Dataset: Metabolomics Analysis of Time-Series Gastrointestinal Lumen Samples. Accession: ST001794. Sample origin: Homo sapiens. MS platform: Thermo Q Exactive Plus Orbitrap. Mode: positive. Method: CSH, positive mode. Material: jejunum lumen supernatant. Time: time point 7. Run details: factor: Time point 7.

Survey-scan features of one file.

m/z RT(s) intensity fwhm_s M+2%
191.1436 183 2.2e5 2 -
445.4010 183 2.1e5 2 -
220.1679 183 1.8e5 3 -
686.5444 183 1.2e5 2 -
210.1859 183 1.1e5 3 -
315.2112 183 9.5e4 4 -
429.2541 183 3.0e5 4 -
390.3593 183 1.8e5 3 -
507.3333 183 1.7e5 2 -
336.2521 183 1.5e5 5 -
328.3223 183 1.4e5 2 -
214.1129 183 1.4e5 10 -
368.3160 183 9.7e4 1 -
784.6869 184 2.4e5 3 -
1085.8390 184 2.0e5 2 -
503.2587 184 2.0e5 3 -
855.5786 184 1.8e5 2 -
642.5173 184 1.7e5 2 -
798.7028 184 1.5e5 2 -
752.6035 184 1.5e5 2 -
310.3114 184 1.1e5 2 -
425.2422 184 1.1e5 2 -
140.0687 184 6.1e5 2 -
236.1685 184 5.9e5 3 -
253.2537 184 5.9e5 2 -
740.5490 184 5.5e5 2 -
383.2571 184 4.3e5 5 -
773.5481 184 4.2e5 2 -
497.2414 184 3.9e5 4 -
741.6446 184 3.7e5 3 -
511.2845 184 2.7e5 2 -
369.3523 184 2.4e5 3 -
271.2643 184 2.4e5 2 -
496.3416 184 1.8e5 3 -
298.2752 184 1.7e5 4 -
237.0772 184 1.4e5 3 -
297.2630 184 1.2e5 3 -
524.3729 184 1.1e5 2 -
735.5364 184 1.1e5 2 -
294.2440 184 1.0e5 6 -
214.0644 184 9.7e4 4 -
224.2014 185 1.8e5 94 -
565.2298 185 2.4e5 4 -
598.4911 185 2.2e5 2 -
332.2961 185 2.2e5 2 -
196.1599 185 1.8e5 38 -
281.2681 185 1.4e5 5 -
140.9980 185 1.0e5 30 -
186.1858 185 9.4e4 3 -
554.4647 186 2.9e5 2 -
341.3178 186 1.9e5 32 -
493.2299 186 1.4e5 4 -
359.3283 186 1.1e5 6 -
474.3804 186 1.7e5 5 -
196.1790 186 1.4e5 5 -
188.0552 187 2.2e5 94 -
346.8822 187 1.5e5 5 -
144.1751 187 1.2e5 3 -
214.1508 187 3.7e5 2 -
510.4385 187 2.5e5 3 -
196.1804 187 1.8e5 18 -
424.8982 187 1.3e5 5 -
398.8989 187 1.1e5 5 -
135.1020 187 6.5e5 7 -
446.3492 187 3.0e5 3 -
356.9107 187 2.5e5 5 -
352.8989 187 1.5e5 5 -
214.0349 188 5.8e5 3 -
288.9232 188 4.9e5 6 -
451.3046 188 3.4e5 5 -
216.9236 188 3.1e5 6 -
510.3575 188 2.7e5 3 -
196.1212 188 9.4e4 9 -
395.2783 188 2.6e5 3 -
466.4120 188 2.3e5 2 -
225.2101 188 1.4e5 5 -
217.1058 188 9.4e4 5 -
220.9351 189 2.1e5 5 -
278.8943 189 1.8e5 5 -
252.0467 189 1.1e5 3 -
414.8699 189 1.0e5 4 -
422.3857 189 1.7e5 2 -
429.2416 189 1.5e5 4 -
164.9307 189 1.3e5 5 -
218.9206 189 1.1e5 6 -
472.9038 189 9.9e4 5 -
362.9278 190 2.9e5 6 -
430.9152 190 2.7e5 5 -
466.8868 190 1.0e5 5 -
420.8867 190 1.6e5 5 -
294.9401 190 1.4e5 5 -
435.3237 190 1.3e5 5 -
318.2418 191 1.8e5 17 -
213.2285 191 1.3e5 7 -
356.2808 191 3.3e5 2 -
249.1858 191 2.7e5 2 -
408.3124 191 1.7e5 3 -
308.2083 191 1.1e5 5 -
547.2404 191 1.1e5 5 -
561.4202 192 5.4e5 2 -
557.2697 192 4.3e5 4 -
575.4358 192 4.2e5 2 -
320.2574 192 2.6e5 18 -
294.2440 192 1.3e5 9 -
491.3415 192 2.0e5 1 -
615.2284 192 1.3e5 3 -
218.1522 192 1.1e5 1 -
334.2369 192 1.1e5 5 -
236.1685 192 5.2e5 4 -
340.3949 192 3.5e5 2 -
430.3539 192 1.7e5 3 -
265.2537 193 4.8e5 2 -
140.0687 193 4.4e5 3 -
472.4016 193 4.3e5 4 -
460.3455 193 4.1e5 2 -
1646.1740 193 4.0e5 2 -
363.2541 193 3.3e5 4 -
125.1078 193 3.2e5 39 -
506.2720 193 3.0e5 3 -
465.3017 193 2.4e5 4 -
414.0049 193 2.0e5 2 -
458.3863 193 1.8e5 4 -
551.2528 193 3.5e5 5 -
483.2650 193 3.4e5 4 -
350.2554 193 2.9e5 11 -
159.0272 193 1.5e5 17 -
619.2398 194 2.3e5 2 -
225.1969 194 1.7e5 3 -
693.2451 194 1.6e5 5 -
214.0327 194 6.4e5 13 -
214.0713 194 2.9e5 9 -
811.5729 195 5.4e5 3 -
803.5461 196 3.0e5 2 -
198.1775 196 2.7e5 3 -
278.8945 196 1.4e5 3 -
424.8984 196 1.3e5 2 -
158.0352 196 1.1e5 5 -
142.1596 196 1.1e5 5 -
302.3067 196 9.8e4 2 -
239.2256 196 9.8e4 4 -
310.3115 197 2.6e5 3 -
196.1214 197 1.1e5 8 -
214.1506 197 5.3e5 5 -
241.1744 197 1.8e5 13 -
525.1741 197 1.3e5 3 -
359.3284 197 1.2e5 10 -
236.1685 197 4.8e5 3 -
140.0688 197 2.0e5 3 -
390.2807 197 1.9e5 3 -
336.2521 197 1.4e5 2 -
315.2113 197 1.3e5 5 -
457.1867 197 1.3e5 2 -
260.1522 197 1.0e5 3 -
599.1789 197 9.7e4 2 -
394.2946 197 9.5e4 5 -
357.3376 198 3.4e5 2 -
343.3333 198 2.2e5 10 -
279.3056 198 2.0e5 3 -
302.1417 198 1.2e5 3 -
214.1096 198 3.2e5 4 -
401.3751 198 1.5e5 2 -
198.1969 198 1.4e5 6 -
281.2681 198 1.3e5 10 -
458.4221 198 1.1e5 4 -
436.3088 198 1.0e5 5 -
534.3729 199 5.1e5 2 -
198.1775 199 2.7e5 10 -
489.3144 199 2.1e5 2 -
121.0289 199 1.1e5 4 -
439.3530 199 1.1e5 7 -
400.3802 199 1.0e5 2 -
771.5775 200 1.9e5 2 -
312.3273 200 1.2e5 2 -
214.1448 200 4.6e5 3 -
187.1269 200 9.7e4 7 -
220.0518 201 1.4e5 14 -
596.4179 201 1.2e5 2 -
466.8867 201 1.3e5 9 -
130.1619 201 1.1e5 8 -
214.9577 202 1.8e5 2 -
213.2286 202 1.7e5 2 -
198.1967 202 1.4e5 3 -
336.3275 202 3.1e5 2 -
459.4178 202 1.3e5 2 -
214.1485 202 6.3e5 13 -
356.9108 202 2.7e5 11 -
628.1979 202 1.6e5 2 -
131.1629 203 4.9e5 9 -
424.8984 203 1.6e5 10 -
358.3092 203 1.2e5 2 -
626.3511 203 1.1e5 4 -
211.1944 203 1.1e5 4 -
142.0043 203 3.6e5 37 -
310.3115 203 1.5e5 2 -
346.8821 203 1.4e5 14 -
214.0747 204 4.6e5 46 -
214.1129 204 1.5e5 9 -
215.1058 204 1.1e5 12 -
214.0646 204 1.5e5 5 -
173.0792 204 1.1e5 7 -
